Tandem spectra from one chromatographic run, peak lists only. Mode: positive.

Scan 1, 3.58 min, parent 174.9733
strong (>30%): 113.059 138.953 143.006 148.050 152.021 156.972 157.130 163.961
medium (5-30%): 166.064

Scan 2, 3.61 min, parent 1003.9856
strong (>30%): 943.994
medium (5-30%): 378.212 680.661 708.169 722.668 851.647 870.685 883.614 909.093 910.806 914.858 920.126 921.109 923.086 944.931 944.985 945.976 973.132

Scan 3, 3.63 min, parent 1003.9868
strong (>30%): 943.992
medium (5-30%): 84.909 576.883 697.752 715.756 725.352 735.723 749.647 752.711 767.124 801.137 855.111 917.600 918.190 944.982 945.026 945.143 945.285

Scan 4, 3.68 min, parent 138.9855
strong (>30%): 84.960 102.972 120.980 138.989

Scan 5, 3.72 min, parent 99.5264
strong (>30%): 88.022 99.526
medium (5-30%): 97.173

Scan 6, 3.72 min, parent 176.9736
strong (>30%): 97.989 140.958 159.967

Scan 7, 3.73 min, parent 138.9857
strong (>30%): 84.960 102.968 120.976
medium (5-30%): 127.012 134.945

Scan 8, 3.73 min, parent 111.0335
strong (>30%): 79.016 97.030 99.019
medium (5-30%): 91.029

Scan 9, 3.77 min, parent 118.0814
strong (>30%): 118.087
medium (5-30%): 118.033

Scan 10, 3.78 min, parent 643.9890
strong (>30%): 314.852 417.802 445.042 467.003 484.261 501.867 507.465 519.743 520.754 541.288 542.970 553.267 554.858 564.788 611.953 626.942 628.757 641.959

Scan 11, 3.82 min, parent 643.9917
strong (>30%): 212.924 334.806 360.852 417.286 419.760 431.273 434.704 442.772 506.861 506.976 524.790 529.804 562.247 575.179 605.972 608.724 627.775 632.625

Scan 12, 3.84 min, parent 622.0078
strong (>30%): 230.896 243.939 244.925 272.923 318.357 326.918 333.946 353.799 379.760 390.872 406.775 415.975 438.349 438.834 477.986 515.751 519.781 540.012

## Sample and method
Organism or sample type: Homo sapiens
Acquired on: maXis
Study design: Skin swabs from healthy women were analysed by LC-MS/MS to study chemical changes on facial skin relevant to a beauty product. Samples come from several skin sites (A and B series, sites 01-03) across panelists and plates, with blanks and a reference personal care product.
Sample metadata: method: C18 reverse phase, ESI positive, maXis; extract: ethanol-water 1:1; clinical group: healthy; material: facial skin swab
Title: Shiseido skin samples
